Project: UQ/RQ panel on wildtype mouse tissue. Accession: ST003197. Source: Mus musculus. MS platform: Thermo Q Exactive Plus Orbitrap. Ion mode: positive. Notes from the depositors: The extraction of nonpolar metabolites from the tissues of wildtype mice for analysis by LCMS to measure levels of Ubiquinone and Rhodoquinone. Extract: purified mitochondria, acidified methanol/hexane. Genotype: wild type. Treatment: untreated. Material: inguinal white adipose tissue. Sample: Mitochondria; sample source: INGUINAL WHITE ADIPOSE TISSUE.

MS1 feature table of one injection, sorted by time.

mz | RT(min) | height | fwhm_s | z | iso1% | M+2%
633.452 | 5.93 | 1.4e4 | 26 | - | - | -
792.717 | 5.94 | 5.4e4 | 4 | 1 | 58 | -
660.668 | 5.94 | 2.8e4 | 7 | 1 | 62 | -
678.677 | 5.94 | 2.1e4 | 12 | 1 | 44 | -
791.554 | 5.94 | 2.0e4 | 51 | - | - | -
835.578 | 5.94 | 1.7e4 | 12 | - | - | -
905.782 | 5.94 | 1.6e4 | 6 | - | - | -
719.545 | 5.94 | 1.4e4 | 22 | 2 | 73 | -
813.632 | 5.95 | 5.2e4 | 6 | 1 | 67 | 26
797.667 | 5.95 | 4.6e4 | 7 | 1 | 56 | -
672.529 | 5.95 | 4.4e4 | 280 | - | - | -
916.817 | 5.95 | 3.3e4 | 3 | - | - | -
753.513 | 5.95 | 2.5e4 | 42 | - | - | -
619.430 | 5.95 | 2.3e4 | 25 | - | - | -
853.735 | 5.96 | 5.3e4 | 12 | - | - | -
868.686 | 5.96 | 4.4e4 | 12 | - | - | -
874.778 | 5.96 | 3.1e4 | 9 | - | - | -
713.444 | 5.96 | 2.2e4 | 7 | 1 | 51 | -
952.818 | 5.96 | 2.0e4 | 4 | - | - | -
744.581 | 5.96 | 1.9e4 | 31 | - | - | -
776.574 | 5.96 | 1.8e4 | 112 | - | - | -
836.583 | 5.96 | 1.7e4 | 14 | 1 | 69 | -
707.476 | 5.96 | 1.4e4 | 19 | - | - | -
816.641 | 5.96 | 1.4e4 | 5 | - | - | -
747.541 | 5.97 | 1.3e4 | 12 | - | - | -
766.700 | 5.97 | 1.3e4 | 6 | - | - | -
672.533 | 5.98 | 3.5e4 | 5 | - | - | -
710.511 | 5.98 | 2.7e4 | 30 | - | - | -
677.482 | 5.98 | 1.9e4 | 8 | - | - | -
794.737 | 5.98 | 1.6e4 | 3 | - | - | -
647.466 | 5.98 | 1.4e4 | 2 | - | - | -
854.584 | 5.98 | 1.4e4 | 25 | - | - | -
779.151 | 5.99 | 4.7e4 | 6 | 1 | 71 | 70
935.683 | 5.99 | 4.7e4 | 14 | 1 | 63 | -
915.706 | 5.99 | 4.6e4 | 10 | - | - | -
907.656 | 5.99 | 4.5e4 | 8 | - | - | -
885.695 | 5.99 | 3.8e4 | 6 | - | - | -
625.396 | 5.99 | 3.7e4 | 57 | - | - | -
881.630 | 5.99 | 2.3e4 | 6 | - | - | -
787.624 | 5.99 | 2.3e4 | 11 | - | - | -
727.462 | 5.99 | 2.2e4 | 60 | - | - | -
817.471 | 5.99 | 2.1e4 | 12 | - | - | -
649.423 | 5.99 | 2.0e4 | 3 | 1 | 50 | -
882.668 | 5.99 | 1.9e4 | 4 | - | - | -
749.541 | 5.99 | 1.4e4 | 8 | - | - | -
864.782 | 6.00 | 3.1e4 | 10 | - | - | -
687.431 | 6.00 | 1.7e4 | 7 | - | - | -
827.718 | 6.00 | 1.5e4 | 4 | - | - | -
967.705 | 6.00 | 1.4e4 | 4 | - | - | -
804.603 | 6.00 | 1.3e4 | 13 | - | - | -
820.748 | 6.01 | 2.0e4 | 5 | - | - | -
639.407 | 6.01 | 1.5e4 | 22 | - | - | -
790.590 | 6.01 | 1.4e4 | 20 | - | - | -
610.629 | 6.02 | 3.8e4 | 4 | - | - | -
753.504 | 6.02 | 1.9e4 | 4 | 1 | 38 | -
760.454 | 6.02 | 1.7e4 | 5 | - | - | -
611.617 | 6.02 | 1.5e4 | 9 | - | - | -
972.736 | 6.02 | 1.4e4 | 6 | - | - | -
841.683 | 6.03 | 4.0e4 | 5 | 1 | 60 | -
862.751 | 6.03 | 2.8e4 | 9 | - | - | -
649.430 | 6.03 | 1.8e4 | 3 | - | - | -
968.713 | 6.03 | 1.7e4 | 5 | - | - | -
888.772 | 6.03 | 1.7e4 | 9 | - | - | -
733.543 | 6.03 | 1.5e4 | 31 | - | - | -
939.741 | 6.04 | 5.9e4 | 11 | - | - | -
907.674 | 6.04 | 3.9e4 | 4 | - | - | -
836.741 | 6.04 | 3.1e4 | 9 | 1 | 70 | -
908.803 | 6.04 | 2.9e4 | 4 | - | - | -
788.608 | 6.04 | 2.9e4 | 60 | - | - | -
808.657 | 6.04 | 2.0e4 | 3 | - | - | -
605.533 | 6.04 | 2.0e4 | 24 | - | - | -
612.513 | 6.04 | 1.5e4 | 4 | - | - | -
647.459 | 6.04 | 1.3e4 | 5 | - | - | -
797.680 | 6.04 | 1.3e4 | 2 | - | - | -
946.880 | 6.05 | 3.9e4 | 4 | - | - | -
793.596 | 6.05 | 2.6e4 | 20 | 1 | 49 | -
796.542 | 6.05 | 2.4e4 | 5 | - | - | -
952.831 | 6.06 | 2.7e4 | 15 | - | - | -
916.820 | 6.06 | 2.6e4 | 5 | - | - | -
947.849 | 6.06 | 2.3e4 | 4 | - | - | -
713.443 | 6.06 | 2.2e4 | 68 | - | - | -
645.508 | 6.06 | 1.9e4 | 7 | - | - | -
934.827 | 6.06 | 1.7e4 | 4 | - | - | -
882.768 | 6.06 | 1.6e4 | 5 | - | - | -
607.391 | 6.06 | 1.4e4 | 30 | - | - | -
792.597 | 6.07 | 3.0e4 | 22 | - | - | -
942.713 | 6.07 | 2.4e4 | 7 | - | - | -
757.466 | 6.07 | 1.3e4 | 12 | - | - | -
771.640 | 6.08 | 3.8e4 | 10 | 1 | 70 | -
946.713 | 6.08 | 2.9e4 | 7 | - | - | -
725.681 | 6.08 | 1.8e4 | 10 | - | - | -
806.757 | 6.08 | 1.4e4 | 12 | 1 | 68 | -
693.474 | 6.08 | 1.4e4 | 3 | - | - | -
619.530 | 6.08 | 1.4e4 | 9 | - | - | -
815.658 | 6.08 | 1.3e4 | 7 | - | - | -
985.692 | 6.09 | 3.9e4 | 15 | 1 | 80 | 64
714.583 | 6.09 | 2.3e4 | 4 | - | - | -
649.441 | 6.09 | 1.3e4 | 2 | - | - | -
974.821 | 6.10 | 4.5e4 | 7 | 1 | 78 | 54
893.821 | 6.10 | 4.3e4 | 5 | 1 | 71 | -
979.773 | 6.10 | 4.0e4 | 6 | 1 | 82 | -
790.761 | 6.10 | 1.4e4 | 10 | - | - | -
995.732 | 6.11 | 2.7e4 | 8 | - | - | -
996.759 | 6.11 | 1.9e4 | 6 | - | - | -
677.472 | 6.11 | 1.5e4 | 9 | - | - | -
720.731 | 6.12 | 2.1e4 | 7 | - | - | -
946.729 | 6.13 | 3.0e4 | 3 | - | - | -
793.607 | 6.13 | 2.1e4 | 4 | - | - | -
721.500 | 6.13 | 2.0e4 | 33 | - | - | -
629.499 | 6.13 | 1.8e4 | 10 | - | - | -
936.715 | 6.13 | 1.8e4 | 4 | - | - | -
652.582 | 6.13 | 1.5e4 | 7 | 1 | 66 | -
721.724 | 6.13 | 1.3e4 | 10 | - | - | -
837.699 | 6.14 | 5.3e4 | 6 | 1 | 63 | -
947.704 | 6.14 | 2.9e4 | 7 | - | - | -
731.491 | 6.14 | 2.5e4 | 17 | - | - | -
865.673 | 6.15 | 5.7e4 | 5 | - | - | -
907.685 | 6.15 | 5.6e4 | 5 | - | - | -
853.663 | 6.15 | 4.6e4 | 7 | - | - | -
939.753 | 6.15 | 3.9e4 | 9 | - | - | -
883.682 | 6.15 | 3.3e4 | 18 | - | - | -
714.591 | 6.15 | 2.9e4 | 7 | - | - | -
908.674 | 6.15 | 2.7e4 | 20 | - | - | -
934.670 | 6.15 | 1.9e4 | 3 | - | - | -
647.460 | 6.15 | 1.7e4 | 7 | - | - | -
764.551 | 6.15 | 1.4e4 | 13 | - | - | -
915.718 | 6.16 | 4.7e4 | 6 | - | - | -
881.668 | 6.16 | 4.3e4 | 6 | - | - | -
806.734 | 6.16 | 2.8e4 | 6 | 1 | 58 | -
888.784 | 6.16 | 2.1e4 | 7 | - | - | -
827.645 | 6.16 | 1.9e4 | 4 | - | - | -
613.554 | 6.16 | 1.8e4 | 4 | - | - | -
632.633 | 6.16 | 1.8e4 | 4 | - | - | -
730.431 | 6.16 | 1.6e4 | 8 | - | - | -
811.700 | 6.17 | 1.8e4 | 8 | - | - | -
797.729 | 6.17 | 1.5e4 | 11 | - | - | -
612.559 | 6.19 | 5.9e4 | 7 | - | - | -
933.673 | 6.19 | 2.1e4 | 6 | - | - | -
732.720 | 6.19 | 1.7e4 | 9 | - | - | -
978.856 | 6.19 | 1.6e4 | 10 | - | - | -
609.573 | 6.20 | 1.6e4 | 6 | - | - | -
692.614 | 6.20 | 1.4e4 | 15 | - | - | -
626.583 | 6.21 | 2.8e4 | 12 | - | - | -
986.694 | 6.21 | 2.1e4 | 8 | - | - | -
613.542 | 6.22 | 2.3e4 | 5 | - | - | -
742.618 | 6.22 | 1.9e4 | 11 | - | - | -
960.697 | 6.22 | 1.3e4 | 2 | - | - | -
666.609 | 6.23 | 5.5e4 | 17 | 1 | 45 | -
913.736 | 6.23 | 4.0e4 | 4 | - | - | -
662.608 | 6.23 | 3.0e4 | 12 | - | - | -
608.565 | 6.23 | 2.9e4 | 8 | - | - | -
626.578 | 6.23 | 2.9e4 | 13 | 1 | 44 | -
912.732 | 6.23 | 2.7e4 | 6 | - | - | -
957.737 | 6.23 | 2.0e4 | 14 | - | - | -
747.542 | 6.23 | 1.4e4 | 7 | - | - | -
727.579 | 6.23 | 1.4e4 | 7 | - | - | -
680.609 | 6.23 | 1.4e4 | 9 | - | - | -
634.575 | 6.23 | 1.4e4 | 6 | - | - | -
654.609 | 6.24 | 4.1e4 | 39 | - | - | -
855.770 | 6.24 | 2.4e4 | 4 | - | - | -
642.607 | 6.24 | 2.3e4 | 14 | - | - | -
932.854 | 6.24 | 2.0e4 | 6 | - | - | -
934.860 | 6.24 | 1.6e4 | 7 | - | - | -
817.471 | 6.24 | 1.6e4 | 20 | - | - | -
892.824 | 6.24 | 1.6e4 | 4 | - | - | -
695.638 | 6.24 | 1.5e4 | 11 | - | - | -
682.629 | 6.25 | 1.9e4 | 7 | - | - | -
642.499 | 6.26 | 2.8e4 | 11 | - | - | -
639.416 | 6.26 | 1.4e4 | 10 | - | - | -
940.755 | 6.27 | 2.1e4 | 9 | - | - | -
866.687 | 6.27 | 1.5e4 | 6 | - | - | -
961.695 | 6.29 | 5.1e4 | 19 | 1 | 77 | -
871.737 | 6.29 | 3.5e4 | 18 | - | - | -
648.462 | 6.29 | 1.6e4 | 8 | - | - | -
721.499 | 6.29 | 1.5e4 | 12 | - | - | -
612.606 | 6.30 | 5.8e4 | 9 | - | - | -
625.400 | 6.30 | 3.6e4 | 66 | - | - | -
748.549 | 6.30 | 2.4e4 | 41 | - | - | -
676.452 | 6.30 | 1.9e4 | 6 | - | - | -
774.583 | 6.30 | 1.7e4 | 24 | - | - | -
650.434 | 6.30 | 1.7e4 | 5 | 1 | 59 | -
836.582 | 6.30 | 1.6e4 | 17 | - | - | -
648.471 | 6.30 | 1.5e4 | 9 | - | - | -
981.862 | 6.30 | 1.4e4 | 8 | - | - | -
617.480 | 6.30 | 1.3e4 | 8 | - | - | -
766.528 | 6.31 | 4.1e4 | 219 | - | - | -
762.766 | 6.31 | 1.5e4 | 26 | - | - | -
927.829 | 6.32 | 4.6e4 | 17 | 1 | 59 | -
881.774 | 6.33 | 5.1e4 | 6 | 1 | 64 | -
717.710 | 6.33 | 2.1e4 | 7 | 1 | 58 | -
615.624 | 6.33 | 1.9e4 | 4 | - | - | -
964.707 | 6.33 | 1.6e4 | 16 | - | - | -
650.443 | 6.33 | 1.5e4 | 4 | - | - | -
863.616 | 6.33 | 1.5e4 | 4 | - | - | -
699.408 | 6.33 | 1.3e4 | 15 | - | - | -
600.489 | 6.34 | 4.2e4 | 7 | - | - | -
660.494 | 6.34 | 2.9e4 | 214 | - | - | -
734.744 | 6.34 | 2.8e4 | 12 | 1 | 67 | 28
669.423 | 6.34 | 2.7e4 | 7 | - | - | -
689.524 | 6.34 | 1.9e4 | 117 | - | - | -
633.637 | 6.34 | 1.9e4 | 9 | - | - | -
730.703 | 6.34 | 1.4e4 | 9 | 1 | 73 | -
829.732 | 6.34 | 1.4e4 | 10 | - | - | -
876.803 | 6.35 | 3.4e4 | 8 | - | - | -
614.489 | 6.35 | 3.3e4 | 217 | - | - | -
954.864 | 6.35 | 2.2e4 | 4 | - | - | -
880.754 | 6.36 | 6.1e4 | 9 | - | - | -
796.540 | 6.36 | 2.0e4 | 3 | - | - | -
942.798 | 6.37 | 1.5e4 | 9 | - | - | -
674.509 | 6.37 | 1.4e4 | 7 | - | - | -
855.753 | 6.38 | 5.5e4 | 12 | 1 | 52 | -
870.700 | 6.38 | 4.7e4 | 10 | - | - | -
902.828 | 6.38 | 3.6e4 | 9 | - | - | -
686.420 | 6.38 | 3.5e4 | 6 | - | - | -
679.484 | 6.38 | 3.5e4 | 24 | - | - | -
723.508 | 6.38 | 3.3e4 | 208 | 1 | 34 | -
732.556 | 6.38 | 2.6e4 | 71 | - | - | -
605.416 | 6.38 | 2.6e4 | 43 | - | - | -
649.434 | 6.38 | 2.4e4 | 26 | - | - | -
619.425 | 6.38 | 1.9e4 | 4 | - | - | -
677.475 | 6.38 | 1.9e4 | 4 | - | - | -
733.549 | 6.38 | 1.5e4 | 20 | - | - | -
819.592 | 6.38 | 1.4e4 | 49 | - | - | -
796.530 | 6.39 | 2.1e4 | 10 | - | - | -
865.666 | 6.39 | 2.0e4 | 7 | - | - | -
871.720 | 6.40 | 3.3e4 | 9 | - | - | -
815.656 | 6.40 | 2.5e4 | 9 | - | - | -
939.719 | 6.40 | 2.0e4 | 12 | - | - | -
717.553 | 6.40 | 1.6e4 | 23 | - | - | -
850.771 | 6.40 | 1.5e4 | 7 | - | - | -
911.706 | 6.41 | 4.5e4 | 8 | 1 | 57 | 60
943.701 | 6.41 | 2.4e4 | 3 | - | - | -
886.703 | 6.41 | 1.9e4 | 9 | - | - | -
639.408 | 6.41 | 1.5e4 | 10 | - | - | -
789.605 | 6.41 | 1.4e4 | 4 | - | - | -
735.526 | 6.41 | 1.4e4 | 3 | - | - | -
936.685 | 6.42 | 4.3e4 | 14 | 1 | 80 | -
635.462 | 6.42 | 3.4e4 | 175 | - | - | -
876.813 | 6.42 | 2.2e4 | 7 | - | - | -
704.519 | 6.42 | 2.1e4 | 75 | - | - | -
760.580 | 6.42 | 2.1e4 | 33 | - | - | -
695.637 | 6.42 | 1.8e4 | 23 | - | - | -
963.692 | 6.43 | 3.1e4 | 25 | - | - | -
799.690 | 6.43 | 2.7e4 | 7 | - | - | -
954.834 | 6.43 | 1.8e4 | 4 | - | - | -
800.683 | 6.43 | 1.4e4 | 4 | - | - | -
794.733 | 6.44 | 3.5e4 | 7 | 1 | 54 | -
823.752 | 6.44 | 1.7e4 | 14 | - | - | -
816.649 | 6.45 | 1.7e4 | 7 | - | - | -
884.677 | 6.46 | 2.7e4 | 7 | - | - | -
608.604 | 6.46 | 2.1e4 | 23 | - | - | -
642.599 | 6.46 | 1.4e4 | 17 | - | - | -
907.657 | 6.47 | 3.8e4 | 14 | - | - | -
910.676 | 6.47 | 3.2e4 | 7 | - | - | -
773.436 | 6.47 | 2.7e4 | 7 | - | - | -
617.470 | 6.47 | 1.8e4 | 9 | - | - | -
731.486 | 6.47 | 1.7e4 | 18 | - | - | -
686.617 | 6.47 | 1.4e4 | 4 | - | - | -
670.625 | 6.48 | 3.4e4 | 26 | - | - | -
943.733 | 6.48 | 2.5e4 | 3 | 1 | 62 | -
611.186 | 6.48 | 1.7e4 | 22 | - | - | -
875.803 | 6.49 | 3.5e4 | 5 | - | - | -
908.684 | 6.49 | 2.0e4 | 10 | - | - | -
619.431 | 6.49 | 1.4e4 | 17 | - | - | -
655.609 | 6.50 | 2.0e4 | 39 | - | - | -
650.616 | 6.50 | 1.7e4 | 26 | - | - | -
863.615 | 6.50 | 1.4e4 | 8 | - | - | -
971.741 | 6.51 | 6.5e4 | 19 | 1 | 69 | -
665.628 | 6.51 | 5.2e4 | 25 | - | - | -
694.633 | 6.51 | 3.8e4 | 25 | - | - | -
941.741 | 6.51 | 3.3e4 | 6 | - | - | -
610.186 | 6.51 | 2.7e4 | 25 | - | - | -
609.598 | 6.51 | 2.0e4 | 18 | - | - | -
624.597 | 6.52 | 4.3e4 | 28 | - | - | -
682.636 | 6.52 | 4.2e4 | 25 | 1 | 50 | -
897.748 | 6.52 | 4.0e4 | 9 | - | - | -
883.673 | 6.52 | 3.5e4 | 5 | - | - | -
726.455 | 6.52 | 2.1e4 | 25 | - | - | -
608.566 | 6.52 | 2.0e4 | 7 | - | - | -
653.630 | 6.52 | 1.8e4 | 22 | - | - | -
632.635 | 6.52 | 1.3e4 | 6 | - | - | -
987.713 | 6.53 | 2.1e4 | 7 | 1 | 90 | 68
932.737 | 6.53 | 1.5e4 | 12 | - | - | -
661.509 | 6.54 | 2.0e4 | 12 | - | - | -
751.535 | 6.54 | 1.8e4 | 13 | - | - | -
652.629 | 6.55 | 3.8e4 | 22 | - | - | -
981.794 | 6.55 | 2.5e4 | 12 | 1 | 55 | -
753.511 | 6.55 | 2.0e4 | 25 | - | - | -
976.846 | 6.55 | 1.9e4 | 4 | 1 | 87 | 65
944.708 | 6.55 | 1.8e4 | 7 | - | - | -
647.470 | 6.55 | 1.3e4 | 15 | - | - | -
949.702 | 6.56 | 2.3e4 | 4 | - | - | -
773.446 | 6.57 | 2.5e4 | 7 | - | - | -
793.589 | 6.57 | 2.2e4 | 29 | - | - | -
791.552 | 6.57 | 2.1e4 | 26 | - | - | -
811.574 | 6.57 | 1.4e4 | 6 | - | - | -
609.595 | 6.57 | 1.4e4 | 7 | - | - | -
912.820 | 6.58 | 4.8e4 | 10 | 1 | 73 | 78
902.689 | 6.58 | 1.4e4 | 4 | - | - | -
918.716 | 6.61 | 5.7e4 | 9 | - | - | -
686.425 | 6.61 | 3.8e4 | 18 | - | - | -
885.687 | 6.61 | 3.1e4 | 29 | - | - | -
630.619 | 6.61 | 3.0e4 | 64 | - | - | -
632.646 | 6.61 | 2.5e4 | 49 | - | - | -
625.600 | 6.61 | 2.3e4 | 27 | - | - | -
618.631 | 6.61 | 2.0e4 | 48 | - | - | -
738.541 | 6.61 | 1.8e4 | 22 | - | - | -
666.458 | 6.61 | 1.7e4 | 38 | - | - | -
837.596 | 6.61 | 1.5e4 | 22 | 1 | 61 | -
933.713 | 6.62 | 5.9e4 | 7 | 1 | 70 | -
949.694 | 6.62 | 3.6e4 | 6 | - | - | -
885.699 | 6.62 | 3.4e4 | 7 | - | - | -
936.700 | 6.62 | 3.3e4 | 14 | - | - | -
941.706 | 6.62 | 2.3e4 | 5 | - | - | -
835.582 | 6.62 | 2.0e4 | 9 | - | - | -
817.468 | 6.62 | 1.9e4 | 14 | - | - | -
705.508 | 6.62 | 1.5e4 | 9 | - | - | -
889.820 | 6.63 | 3.1e4 | 6 | - | - | -
857.675 | 6.63 | 2.4e4 | 9 | 1 | 74 | -
669.420 | 6.63 | 2.0e4 | 4 | - | - | -
703.402 | 6.63 | 1.9e4 | 7 | - | - | -
863.793 | 6.63 | 1.9e4 | 9 | - | - | -
811.557 | 6.63 | 1.9e4 | 3 | - | - | -
788.609 | 6.63 | 1.8e4 | 6 | - | - | -
952.676 | 6.63 | 1.8e4 | 3 | - | - | -
861.599 | 6.63 | 1.4e4 | 14 | - | - | -
951.686 | 6.65 | 2.7e4 | 5 | - | - | -
748.554 | 6.65 | 2.1e4 | 38 | 1 | 75 | -
950.843 | 6.66 | 4.7e4 | 6 | - | - | -
841.695 | 6.66 | 2.5e4 | 6 | - | - | -
934.697 | 6.66 | 2.4e4 | 7 | - | - | -
733.543 | 6.66 | 1.3e4 | 10 | - | - | -
974.756 | 6.67 | 3.0e4 | 7 | 1 | 94 | -
698.660 | 6.67 | 2.7e4 | 22 | - | - | -
870.724 | 6.67 | 2.3e4 | 3 | - | - | -
941.686 | 6.67 | 2.0e4 | 5 | - | - | -
808.743 | 6.67 | 1.7e4 | 7 | 1 | 80 | -
829.661 | 6.67 | 1.5e4 | 4 | 1 | 76 | -
601.454 | 6.67 | 1.4e4 | 5 | - | - | -
915.692 | 6.68 | 2.0e4 | 10 | - | - | -
629.500 | 6.68 | 1.8e4 | 38 | - | - | -
617.467 | 6.68 | 1.6e4 | 9 | 1 | 36 | -
811.572 | 6.68 | 1.4e4 | 12 | - | - | -
615.586 | 6.69 | 4.5e4 | 23 | 1 | 55 | -
750.523 | 6.70 | 2.5e4 | 49 | - | - | -
951.840 | 6.71 | 4.2e4 | 5 | - | - | -
943.710 | 6.71 | 2.3e4 | 9 | - | - | -
700.550 | 6.71 | 1.5e4 | 12 | - | - | -
941.715 | 6.72 | 1.9e4 | 16 | - | - | -
963.712 | 6.74 | 6.1e4 | 10 | 1 | 77 | 60
935.700 | 6.74 | 3.4e4 | 6 | - | - | -
773.431 | 6.74 | 2.8e4 | 28 | - | - | -
912.712 | 6.75 | 2.7e4 | 7 | - | - | -
885.694 | 6.75 | 2.2e4 | 5 | - | - | -
884.675 | 6.75 | 1.8e4 | 6 | - | - | -
975.755 | 6.75 | 1.6e4 | 5 | - | - | -
746.551 | 6.75 | 1.5e4 | 2 | - | - | -
749.538 | 6.75 | 1.5e4 | 25 | - | - | -
842.675 | 6.75 | 1.4e4 | 5 | - | - | -
810.550 | 6.76 | 2.5e4 | 134 | - | - | -
973.748 | 6.76 | 2.5e4 | 9 | - | - | -
677.476 | 6.76 | 2.3e4 | 21 | - | - | -
990.731 | 6.76 | 2.1e4 | 7 | 1 | 60 | -
751.529 | 6.76 | 2.0e4 | 15 | - | - | -
788.604 | 6.76 | 2.0e4 | 12 | - | - | -
707.479 | 6.76 | 1.4e4 | 8 | - | - | -
648.461 | 6.76 | 1.3e4 | 13 | - | - | -
940.740 | 6.77 | 2.4e4 | 4 | - | - | -
649.438 | 6.77 | 2.3e4 | 22 | - | - | -
753.518 | 6.77 | 2.0e4 | 6 | - | - | -
705.508 | 6.77 | 1.6e4 | 24 | - | - | -
706.508 | 6.78 | 1.5e4 | 22 | - | - | -
721.501 | 6.78 | 1.3e4 | 22 | - | - | -
661.496 | 6.79 | 2.1e4 | 7 | - | - | -
878.799 | 6.79 | 1.5e4 | 2 | - | - | -
904.841 | 6.81 | 3.2e4 | 11 | - | - | -
956.877 | 6.81 | 2.3e4 | 6 | - | - | -
639.423 | 6.81 | 1.5e4 | 6 | - | - | -
982.871 | 6.81 | 1.4e4 | 10 | - | - | -
622.432 | 6.81 | 1.3e4 | 26 | - | - | -
857.771 | 6.83 | 2.2e4 | 6 | - | - | -
651.443 | 6.83 | 1.4e4 | 14 | - | - | -
925.747 | 6.84 | 2.8e4 | 4 | - | - | -
605.419 | 6.84 | 2.4e4 | 23 | - | - | -
878.817 | 6.84 | 2.2e4 | 5 | - | - | -
857.783 | 6.84 | 2.0e4 | 4 | - | - | -
788.614 | 6.84 | 1.8e4 | 8 | - | - | -
744.581 | 6.84 | 1.7e4 | 14 | - | - | -
865.671 | 6.84 | 1.6e4 | 4 | - | - | -
621.442 | 6.85 | 4.4e4 | 136 | - | - | -
669.422 | 6.85 | 2.6e4 | 49 | - | - | -
619.425 | 6.85 | 1.5e4 | 5 | - | - | -
647.461 | 6.85 | 1.4e4 | 23 | - | - | -
633.639 | 6.85 | 1.4e4 | 61 | - | - | -
639.413 | 6.85 | 1.4e4 | 10 | 1 | 54 | -
674.504 | 6.85 | 1.4e4 | 25 | - | - | -
661.507 | 6.86 | 2.3e4 | 8 | - | - | -
753.505 | 6.86 | 2.0e4 | 8 | - | - | -
819.593 | 6.87 | 1.6e4 | 28 | - | - | -
861.595 | 6.87 | 1.3e4 | 6 | - | - | -
